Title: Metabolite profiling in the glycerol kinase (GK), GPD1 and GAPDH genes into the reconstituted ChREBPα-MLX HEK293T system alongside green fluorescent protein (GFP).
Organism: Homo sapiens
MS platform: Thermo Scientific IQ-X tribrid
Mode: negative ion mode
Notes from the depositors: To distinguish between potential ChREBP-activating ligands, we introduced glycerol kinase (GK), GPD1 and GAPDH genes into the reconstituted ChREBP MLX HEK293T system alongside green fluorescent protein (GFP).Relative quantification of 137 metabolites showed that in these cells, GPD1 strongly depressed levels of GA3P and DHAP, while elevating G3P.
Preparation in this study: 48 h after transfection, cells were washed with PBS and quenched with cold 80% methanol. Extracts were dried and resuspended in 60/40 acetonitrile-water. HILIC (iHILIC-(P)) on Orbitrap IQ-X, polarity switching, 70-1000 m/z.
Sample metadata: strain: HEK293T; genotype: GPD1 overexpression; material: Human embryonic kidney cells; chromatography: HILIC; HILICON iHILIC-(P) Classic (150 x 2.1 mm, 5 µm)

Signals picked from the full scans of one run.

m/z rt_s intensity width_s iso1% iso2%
190.018 334 2.1e4 15 - -
137.892 334 1.4e4 24 - -
110.061 334 1.4e4 8 - -
239.044 335 2.3e5 9 9 36
278.055 335 2.2e5 9 10 34
153.030 335 2.1e5 7 6 -
74.025 335 1.8e5 9 - -
411.127 335 1.7e5 7 16 -
265.094 335 1.6e5 7 13 7
129.067 335 7.2e4 9 - -
87.056 335 7.1e4 9 - -
102.056 335 5.7e4 10 - -
454.160 335 5.7e4 12 17 34
116.017 335 3.7e4 29 - -
160.007 335 3.7e4 30 - -
261.041 335 3.3e4 10 - -
144.030 335 3.1e4 12 - -
327.181 335 2.4e4 33 - -
242.078 335 2.4e4 9 - -
309.086 335 1.8e4 7 - -
236.060 335 1.6e4 15 - -
365.112 335 1.5e4 6 - -
100.004 335 1.5e4 10 - -
503.087 335 1.4e4 7 - -
174.054 335 1.4e4 7 - -
756.298 335 1.4e4 11 - -
116.900 335 1.4e4 10 - -
445.128 335 1.3e4 7 - -
87.009 337 2.4e5 10 - -
76.970 337 2.2e5 10 - -
312.908 337 1.4e5 14 23 45
259.130 337 1.3e5 20 10 -
180.033 337 1.3e5 18 11 7
239.059 337 1.0e5 9 14 33
330.919 337 1.0e5 18 24 42
277.015 337 7.3e4 10 10 37
147.030 337 6.8e4 20 - -
85.004 337 6.5e4 10 - -
252.941 337 5.8e4 12 - -
135.945 337 5.2e4 30 - -
